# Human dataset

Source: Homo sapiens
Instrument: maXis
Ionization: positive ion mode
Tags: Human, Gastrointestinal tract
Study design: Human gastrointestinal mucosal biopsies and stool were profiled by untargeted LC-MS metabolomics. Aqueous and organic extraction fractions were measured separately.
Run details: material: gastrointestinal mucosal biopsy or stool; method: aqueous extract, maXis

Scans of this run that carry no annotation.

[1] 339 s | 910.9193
Dominant, over 50% at m/z 120.081	430.143	543.232	614.264.
Major, 20 to 50% at m/z 129.102	136.075	172.062	544.230	685.306	811.299.

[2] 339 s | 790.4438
Dominant, over 50% at m/z 136.076	185.164	283.144.
Major, 20 to 50% at m/z 120.081	129.102	171.112	213.162	231.171	311.135	368.158.

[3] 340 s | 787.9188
Dominant, over 50% at m/z 120.081	129.102	136.075	283.143.
Major, 20 to 50% at m/z 175.118	187.107	216.097	368.159	482.342	730.460.

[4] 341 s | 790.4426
Dominant, over 50% at m/z 120.081	129.101	136.075	283.142.
Major, 20 to 50% at m/z 147.078	151.011	171.111	183.145	197.129	227.100.

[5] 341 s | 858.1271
Dominant, over 50% at m/z 129.100	214.117.
Major, 20 to 50% at m/z 110.068	136.074	159.092	169.097	186.123	201.125	226.115	836.498.

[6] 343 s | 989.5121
Dominant, over 50% at m/z 120.080	129.102	136.074	357.176	428.212	989.522.
Major, 20 to 50% at m/z 110.071	358.175	377.223	753.363.

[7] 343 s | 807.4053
Dominant, over 50% at m/z 129.102	136.075	243.097.
Major, 20 to 50% at m/z 110.071	159.088	240.136	406.160	519.245	590.275	807.397.

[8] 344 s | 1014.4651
Dominant, over 50% at m/z 120.079	129.102	388.098	473.186	501.178	572.215	643.258.
Major, 20 to 50% at m/z 256.162	273.070	929.428.

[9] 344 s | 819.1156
Dominant, over 50% at m/z 120.081	129.102	136.077	159.092	201.120	817.493.
Major, 20 to 50% at m/z 110.071	171.078	189.081	213.085.

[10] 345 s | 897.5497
Dominant, over 50% at m/z 129.102.
Major, 20 to 50% at m/z 101.071	110.071	120.080	126.055	215.134	216.096	227.120	270.182	897.545.

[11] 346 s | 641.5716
Dominant, over 50% at m/z 120.081	129.102	136.074	602.022.
Major, 20 to 50% at m/z 110.075	215.138	219.144	237.127	266.147	299.202.

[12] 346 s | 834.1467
Dominant, over 50% at m/z 129.100	136.075	474.253.
Major, 20 to 50% at m/z 120.081	130.064	722.364.
Minor, 5 to 20% at m/z 201.123	203.101	240.096	575.303.

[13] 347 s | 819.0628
Dominant, over 50% at m/z 120.081	129.101	171.112	199.107	318.165	337.195.
Major, 20 to 50% at m/z 110.071	230.115	319.164	365.192.

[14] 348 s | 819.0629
Dominant, over 50% at m/z 120.080	129.102	199.108	318.164.
Major, 20 to 50% at m/z 110.072	136.075	171.114	221.110	297.156	365.192.

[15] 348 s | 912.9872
Dominant, over 50% at m/z 129.101	136.074	187.143	215.138	310.211.
Major, 20 to 50% at m/z 110.072	159.091	197.129	201.121	389.238.

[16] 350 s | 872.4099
Dominant, over 50% at m/z 203.084	260.104	345.195.
Major, 20 to 50% at m/z 120.081	127.086	175.088	302.152	346.196	373.189	564.311.

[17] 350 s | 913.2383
Dominant, over 50% at m/z 129.101	136.075	159.093	187.145	201.122	215.139	415.252	587.288.
Major, 20 to 50% at m/z 110.070	120.081.

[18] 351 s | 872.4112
Dominant, over 50% at m/z 129.101	260.106.
Major, 20 to 50% at m/z 120.081	143.117	175.089	203.085	246.089	345.196	373.187	564.312.

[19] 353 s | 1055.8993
Dominant, over 50% at m/z 129.102	212.102	216.098	242.149	243.131	325.186	347.191.
Major, 20 to 50% at m/z 183.150	201.123	855.505.

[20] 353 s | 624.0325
Dominant, over 50% at m/z 622.029.
Minor, 5 to 20% at m/z 540.005.
Trace, up to 5% at m/z 393.970	413.977	415.972	455.986	475.993	477.988	558.015	624.032.

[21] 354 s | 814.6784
Dominant, over 50% at m/z 129.102.
Major, 20 to 50% at m/z 120.081	136.075	226.117	226.155	315.164.
Minor, 5 to 20% at m/z 181.097	189.086	199.183	643.358.

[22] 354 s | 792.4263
Dominant, over 50% at m/z 120.080	129.101	136.075.
Major, 20 to 50% at m/z 171.078	197.129	199.108	217.076	226.157	277.116	298.172.

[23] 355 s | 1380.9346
Dominant, over 50% at m/z 147.074	260.160.
Major, 20 to 50% at m/z 130.050	199.105	274.135	343.156	376.115	445.141	1051.997	1154.125.

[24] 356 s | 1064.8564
Dominant, over 50% at m/z 120.080	129.102	136.074	226.153	315.167	587.288	643.361	644.359.
Major, 20 to 50% at m/z 226.117	443.256.

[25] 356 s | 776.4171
Dominant, over 50% at m/z 120.081	129.101	136.075	211.142	776.422.
Major, 20 to 50% at m/z 159.091	183.147	226.116	245.139	622.359.

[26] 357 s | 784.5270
Dominant, over 50% at m/z 129.102	136.076.
Major, 20 to 50% at m/z 104.053	110.072	120.080	189.086	221.124	240.131	315.165	643.856.

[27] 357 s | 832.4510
Dominant, over 50% at m/z 120.079	129.101	136.076.
Major, 20 to 50% at m/z 110.069	132.079	138.056	141.101	159.093	259.086	756.331.

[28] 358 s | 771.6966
Dominant, over 50% at m/z 120.080	129.102	136.076	226.117.
Major, 20 to 50% at m/z 201.124	215.137	219.079	247.075	318.111	355.163.

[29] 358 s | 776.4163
Dominant, over 50% at m/z 120.080	129.101	136.075.
Major, 20 to 50% at m/z 110.073	127.086	159.092	167.078	169.098	201.123	776.419.

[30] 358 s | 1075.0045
Dominant, over 50% at m/z 242.113	341.180	470.223	541.260	612.294	683.336	752.310.
Major, 20 to 50% at m/z 129.101	185.090	542.260.
